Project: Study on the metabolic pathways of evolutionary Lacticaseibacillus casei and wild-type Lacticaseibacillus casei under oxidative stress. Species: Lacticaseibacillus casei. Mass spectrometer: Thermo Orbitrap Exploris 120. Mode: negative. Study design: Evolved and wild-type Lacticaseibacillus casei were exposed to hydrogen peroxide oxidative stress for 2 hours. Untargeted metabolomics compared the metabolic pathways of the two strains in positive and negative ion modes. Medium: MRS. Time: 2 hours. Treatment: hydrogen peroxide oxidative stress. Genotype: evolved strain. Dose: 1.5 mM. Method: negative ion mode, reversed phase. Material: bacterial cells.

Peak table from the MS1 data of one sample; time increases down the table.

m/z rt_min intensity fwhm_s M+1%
363.0718 0.68 1.3e6 2 -
264.0725 0.68 1.3e6 2 -
511.0850 0.68 1.2e6 1 -
342.0861 0.68 1.1e6 2 -
321.0637 0.68 1.1e6 2 -
156.9253 0.68 1.1e6 1 -
371.0984 0.68 1.0e6 1 -
330.8693 0.68 9.0e5 1 -
329.1095 0.68 8.8e5 3 -
293.0687 0.68 8.5e5 2 -
170.9022 0.68 8.0e5 2 -
760.0774 0.68 8.0e5 1 -
276.1203 0.68 7.0e5 3 -
312.0602 0.68 6.7e5 1 -
325.0444 0.68 5.7e5 2 -
267.0292 0.68 4.3e5 1 -
202.9963 0.68 3.4e6 1 -
181.0176 0.68 2.8e6 2 -
174.0772 0.68 2.6e6 2 -
265.0943 0.68 2.4e6 1 -
315.1310 0.68 2.1e6 2 -
285.0829 0.68 2.1e6 2 -
306.0498 0.68 1.4e6 2 -
372.0704 0.68 1.3e6 1 -
92.9280 0.68 1.2e6 2 -
272.0541 0.68 9.6e5 2 -
201.0993 0.68 9.2e5 1 -
159.0411 0.68 9.1e5 2 -
250.0574 0.68 7.8e5 3 -
359.1196 0.68 7.5e5 2 -
215.1037 0.68 7.2e5 2 -
179.0458 0.68 6.2e5 4 -
114.0277 0.68 5.9e5 7 -
394.0652 0.68 5.8e5 1 -
402.0920 0.68 4.7e5 2 -
662.1022 0.68 4.4e5 1 -
273.1205 0.69 2.0e6 2 -
252.0724 0.69 2.0e6 2 -
324.0322 0.69 1.4e6 2 -
314.0757 0.69 1.3e6 2 -
318.0943 0.69 1.3e6 2 -
350.0507 0.69 1.2e6 1 -
471.1137 0.69 1.1e6 1 -
336.0500 0.69 7.5e5 2 -
102.9568 0.69 7.4e5 6 -
267.1464 0.69 7.2e5 2 -
214.0833 0.69 5.8e5 2 -
188.0201 0.69 5.8e5 2 -
239.0343 0.69 4.6e5 1 -
189.0041 0.69 2.7e6 11 -
373.1363 0.69 2.1e6 2 -
201.0517 0.69 1.8e6 2 -
304.1151 0.69 1.7e6 2 -
280.1038 0.69 1.5e6 2 -
316.1152 0.69 1.4e6 2 -
299.0282 0.69 8.1e5 1 -
459.1138 0.69 7.7e5 2 -
526.1189 0.69 6.7e5 2 -
326.0394 0.69 5.0e5 1 -
358.0555 0.69 4.9e5 3 -
243.0986 0.70 2.5e6 2 -
246.1096 0.70 1.6e6 3 -
203.1037 0.70 1.4e6 2 -
332.1100 0.70 1.3e6 2 -
228.0626 0.70 1.2e6 2 -
371.1568 0.70 1.2e6 2 -
362.1202 0.70 1.0e6 2 -
436.1572 0.70 9.2e5 2 -
448.1689 0.70 8.6e5 1 -
542.2590 0.70 8.1e5 1 -
446.1528 0.70 7.2e5 3 -
183.0066 0.70 6.7e5 2 -
558.1435 0.70 6.6e5 2 -
391.1472 0.70 6.6e5 1 -
337.1255 0.70 6.5e5 2 -
618.2371 0.70 5.7e5 2 -
702.3064 0.70 5.5e5 1 -
403.1468 0.70 5.4e5 2 -
269.0180 0.70 5.3e5 2 -
127.0037 0.70 5.2e5 3 -
303.1310 0.70 5.1e5 2 -
505.1905 0.70 4.9e5 1 -
340.0553 0.70 4.7e5 2 -
530.2216 0.70 4.7e5 2 -
419.1417 0.70 4.5e5 2 -
237.0618 0.70 4.2e5 2 -
376.1029 0.70 3.5e6 2 16
418.1578 0.70 3.2e6 2 19
361.1363 0.70 2.9e6 2 -
171.0411 0.70 2.9e6 2 -
262.0932 0.70 2.5e6 2 -
460.1686 0.70 2.4e6 2 17
389.1315 0.70 2.4e6 2 -
134.0472 0.70 2.2e6 2 -
444.1736 0.70 2.0e6 2 -
314.1011 0.70 2.0e6 2 -
147.0299 0.70 1.9e6 3 -
190.0357 0.70 1.9e6 2 -
317.1467 0.70 1.8e6 3 -
386.1678 0.70 1.6e6 2 -
